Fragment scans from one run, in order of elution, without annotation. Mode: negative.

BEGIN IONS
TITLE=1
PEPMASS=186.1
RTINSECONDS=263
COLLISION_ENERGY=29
90.8 19
91.8 28
92.8 19
115.8 15
121.9 15
124.0 43
125.0 36
140.9 21
147.0 42
147.9 43
148.9 17
165.9 45
166.9 100
167.9 49
END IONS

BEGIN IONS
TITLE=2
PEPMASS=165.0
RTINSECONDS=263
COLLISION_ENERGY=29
73.8 19
74.8 13
92.7 23
100.9 24
101.9 18
103.0 13
120.8 24
132.9 37
133.9 14
135.6 13
136.9 100
146.8 67
149.0 61
164.9 34
END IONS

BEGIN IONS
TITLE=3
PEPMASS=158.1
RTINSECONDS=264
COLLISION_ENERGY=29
112.9 1
158.1 100
END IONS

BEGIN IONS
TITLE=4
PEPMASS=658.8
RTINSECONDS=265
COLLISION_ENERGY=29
327.3 17
328.2 4
329.3 100
505.6 6
569.6 5
615.3 6
638.0 13
639.7 6
640.9 7
END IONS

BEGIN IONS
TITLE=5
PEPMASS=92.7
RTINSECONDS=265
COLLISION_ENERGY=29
92.0 10
92.9 100
END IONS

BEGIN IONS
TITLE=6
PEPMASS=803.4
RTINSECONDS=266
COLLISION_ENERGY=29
771.5 100
772.4 10
END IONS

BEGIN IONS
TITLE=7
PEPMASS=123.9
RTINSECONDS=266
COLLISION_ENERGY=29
59.3 7
61.0 5
61.7 59
79.6 65
90.9 11
92.0 5
103.8 4
104.8 13
107.7 3
123.7 100
END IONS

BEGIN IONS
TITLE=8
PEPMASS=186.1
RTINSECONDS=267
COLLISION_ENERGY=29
90.8 19
91.7 29
92.8 22
115.9 17
116.8 14
123.0 21
123.8 35
125.0 22
140.8 23
146.9 49
148.0 41
165.9 35
166.9 100
168.0 54
END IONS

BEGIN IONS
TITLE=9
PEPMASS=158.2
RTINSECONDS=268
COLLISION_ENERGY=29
157.1 28
158.1 100
END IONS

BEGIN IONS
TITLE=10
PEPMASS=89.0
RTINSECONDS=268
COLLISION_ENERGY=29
70.9 1
88.8 100
END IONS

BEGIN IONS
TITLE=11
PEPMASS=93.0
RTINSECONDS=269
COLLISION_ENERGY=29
91.9 10
92.8 100
END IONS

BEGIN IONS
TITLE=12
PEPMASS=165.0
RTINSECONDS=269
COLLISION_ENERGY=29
73.8 16
74.8 20
86.8 16
92.8 37
100.8 29
101.9 17
120.8 39
132.9 57
136.1 31
137.0 71
147.0 100
148.0 14
148.9 78
165.0 49
END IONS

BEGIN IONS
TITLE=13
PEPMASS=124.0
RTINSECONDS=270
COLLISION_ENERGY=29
59.8 11
61.6 95
79.6 75
90.8 12
96.8 8
103.8 4
104.8 14
123.7 100
END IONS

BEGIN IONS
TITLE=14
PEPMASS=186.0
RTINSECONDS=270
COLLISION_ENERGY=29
90.8 16
91.9 19
92.8 19
115.8 13
122.8 14
123.9 32
124.9 21
141.0 20
146.9 36
147.8 32
154.9 14
166.0 41
167.0 100
168.0 34
END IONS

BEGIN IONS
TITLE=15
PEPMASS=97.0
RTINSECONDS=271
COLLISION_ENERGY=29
52.7 2
96.7 100
END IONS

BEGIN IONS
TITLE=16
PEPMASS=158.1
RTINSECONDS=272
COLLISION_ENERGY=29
113.0 1
138.9 1
158.1 100
END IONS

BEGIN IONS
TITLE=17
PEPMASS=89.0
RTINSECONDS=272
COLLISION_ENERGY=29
71.0 1
88.7 100
END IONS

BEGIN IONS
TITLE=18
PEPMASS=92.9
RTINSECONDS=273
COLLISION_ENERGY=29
60.9 1
91.0 1
92.7 100
END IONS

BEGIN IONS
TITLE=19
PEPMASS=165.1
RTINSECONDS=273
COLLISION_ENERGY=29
73.8 34
74.9 23
86.8 20
92.9 42
100.7 35
101.8 33
120.8 36
133.0 60
134.0 23
136.1 35
137.0 94
146.9 100
148.9 88
165.0 48
END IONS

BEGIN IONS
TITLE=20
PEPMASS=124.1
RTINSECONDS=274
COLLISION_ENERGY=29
59.8 4
61.7 62
79.2 20
79.8 36
80.9 6
90.7 7
92.2 4
96.7 11
103.8 4
104.9 8
108.0 3
123.8 100
END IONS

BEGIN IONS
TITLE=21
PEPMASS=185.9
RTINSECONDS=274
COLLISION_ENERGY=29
90.9 20
91.8 18
92.9 12
115.9 15
121.9 11
122.8 16
123.9 30
124.9 20
141.0 24
147.0 33
148.0 46
166.0 32
166.9 100
168.0 39
END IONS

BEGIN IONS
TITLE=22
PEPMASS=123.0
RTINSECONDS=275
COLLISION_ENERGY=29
58.8 2
59.9 3
61.7 2
77.9 3
90.8 3
104.7 3
122.9 100
END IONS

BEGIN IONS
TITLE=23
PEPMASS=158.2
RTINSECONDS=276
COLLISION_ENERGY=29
112.9 1
158.0 100
END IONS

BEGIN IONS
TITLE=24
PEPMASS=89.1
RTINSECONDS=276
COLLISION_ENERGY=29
70.9 1
76.9 1
88.7 100
END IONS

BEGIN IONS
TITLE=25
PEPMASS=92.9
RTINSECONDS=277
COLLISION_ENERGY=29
72.9 1
92.8 100
END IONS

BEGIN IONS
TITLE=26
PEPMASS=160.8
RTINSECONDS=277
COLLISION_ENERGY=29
58.8 11
72.9 14
84.8 14
88.8 21
96.8 21
98.8 11
100.7 20
112.8 35
116.2 13
116.8 100
130.9 54
132.9 32
142.9 14
160.9 29
END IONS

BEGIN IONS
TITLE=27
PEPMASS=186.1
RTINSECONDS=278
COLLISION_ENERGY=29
90.8 14
91.8 23
92.8 19
115.8 17
122.9 20
123.9 37
125.0 31
140.9 19
147.0 43
148.0 48
148.9 15
165.8 43
167.0 100
168.0 46
END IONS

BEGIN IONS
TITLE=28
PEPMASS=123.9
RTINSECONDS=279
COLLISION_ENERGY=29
59.8 6
61.7 65
78.3 3
79.7 50
90.8 14
92.8 3
103.9 4
104.8 14
107.7 4
123.8 100
END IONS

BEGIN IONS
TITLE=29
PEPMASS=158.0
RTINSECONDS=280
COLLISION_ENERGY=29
112.9 1
139.0 1
158.1 100
END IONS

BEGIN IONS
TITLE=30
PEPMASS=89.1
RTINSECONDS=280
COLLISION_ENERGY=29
58.9 1
86.9 1
88.8 100
END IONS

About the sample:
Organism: Nicotiana tabacum
Strain: White Burley
Material: leaf
Method: LC-MS negative ion mode, Thermo LTQ
Study: M-CMV infected Nicotiana tabacum
